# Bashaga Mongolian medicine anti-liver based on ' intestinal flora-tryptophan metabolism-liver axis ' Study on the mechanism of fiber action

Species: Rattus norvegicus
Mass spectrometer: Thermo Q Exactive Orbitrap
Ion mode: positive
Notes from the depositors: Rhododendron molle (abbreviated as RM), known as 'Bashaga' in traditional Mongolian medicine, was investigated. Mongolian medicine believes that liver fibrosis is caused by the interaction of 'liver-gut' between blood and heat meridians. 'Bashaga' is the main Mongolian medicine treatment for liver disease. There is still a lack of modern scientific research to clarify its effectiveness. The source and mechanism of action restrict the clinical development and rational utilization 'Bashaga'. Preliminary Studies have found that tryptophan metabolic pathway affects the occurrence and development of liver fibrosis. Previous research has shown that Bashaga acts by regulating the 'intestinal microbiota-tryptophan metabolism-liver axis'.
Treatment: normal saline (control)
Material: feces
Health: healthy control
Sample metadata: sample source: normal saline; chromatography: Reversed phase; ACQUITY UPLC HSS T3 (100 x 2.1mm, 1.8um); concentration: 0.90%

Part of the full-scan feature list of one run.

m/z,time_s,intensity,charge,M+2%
275.124,155,9.3e5,-,-
238.108,155,9.1e5,-,-
241.119,155,8.9e5,-,-
239.103,155,8.7e5,-,-
183.113,155,8.6e5,-,-
237.124,155,8.6e5,-,-
216.135,155,8.3e5,-,-
354.203,155,8.1e5,-,-
310.177,155,8.1e5,-,-
269.114,155,7.1e5,-,-
142.087,155,6.9e5,-,-
210.077,155,6.6e5,-,-
282.145,155,6.6e5,-,-
207.113,155,6.2e5,-,-
290.171,155,6.2e5,-,-
332.182,155,5.7e5,-,-
284.161,155,5.7e5,-,-
348.177,155,5.5e5,-,-
309.145,155,5.4e5,-,-
230.103,155,5.4e5,-,-
339.156,155,5.4e5,-,-
279.101,155,5.2e5,-,-
265.119,155,4.8e5,-,-
301.140,155,4.8e5,-,-
328.151,155,4.7e5,-,-
222.113,155,4.6e5,-,-
317.182,155,4.5e5,-,-
283.141,155,4.1e5,-,-
240.134,155,4.1e5,-,-
193.098,155,3.7e5,-,-
285.109,155,3.6e5,-,-
340.150,155,3.6e5,-,-
216.087,155,3.5e5,-,-
317.171,155,3.4e5,-,-
314.160,155,3.1e5,-,-
196.061,155,2.8e5,-,-
310.129,155,2.7e5,-,-
228.135,157,1.4e6,-,-
111.969,157,1.4e6,-,-
253.155,157,1.2e6,-,-
184.108,157,1.1e6,-,-
160.134,157,1.1e6,-,-
154.087,157,9.4e5,-,-
318.166,157,7.0e5,-,-
318.203,157,6.7e5,-,-
266.139,157,5.4e5,-,-
312.192,157,5.3e5,-,-
299.125,157,4.7e5,-,-
323.160,157,4.4e5,-,-
110.522,157,4.0e5,-,-
353.171,157,3.9e5,-,-
213.087,157,3.6e5,-,-
294.182,157,3.5e5,-,-
331.187,157,2.1e5,-,-
251.139,159,2.0e6,-,-
225.124,159,2.0e6,-,-
346.198,159,9.4e5,-,-
254.139,159,8.9e5,-,-
181.134,159,8.4e5,-,-
354.152,159,8.2e5,-,-
231.146,159,7.8e5,-,-
280.166,159,7.4e5,-,-
288.192,159,7.1e5,-,-
234.124,159,6.4e5,-,-
332.150,159,4.1e5,-,-
389.204,159,3.9e5,-,-
281.114,159,3.6e5,-,-
117.960,159,2.9e5,-,-
320.182,159,2.9e5,-,-
302.172,159,2.2e5,-,-
248.115,161,2.1e6,-,-
281.150,161,1.7e6,-,-
279.134,161,1.6e6,-,-
252.123,161,1.2e6,-,-
295.129,161,7.6e5,-,-
270.145,161,6.8e5,-,-
200.092,161,6.5e5,-,-
241.155,161,5.8e5,-,-
272.161,161,5.3e5,-,-
259.166,161,4.6e5,-,-
371.193,161,4.4e5,-,-
238.144,161,4.3e5,-,-
343.198,161,3.8e5,-,-
341.182,161,3.8e5,-,-
191.082,161,3.4e5,-,-
235.108,161,3.2e5,-,-
112.967,161,3.1e5,-,-
294.134,161,2.7e5,-,-
293.114,161,2.5e5,-,-
129.979,161,1.9e5,-,-
219.134,163,2.1e6,-,-
208.134,163,1.5e6,-,-
242.150,163,1.3e6,-,-
355.198,163,1.1e6,-,-
360.213,163,1.1e6,-,-
332.218,163,1.0e6,-,-
149.060,163,9.8e5,-,-
343.187,163,9.5e5,-,-
199.145,163,8.6e5,-,-
219.113,163,7.5e5,-,-
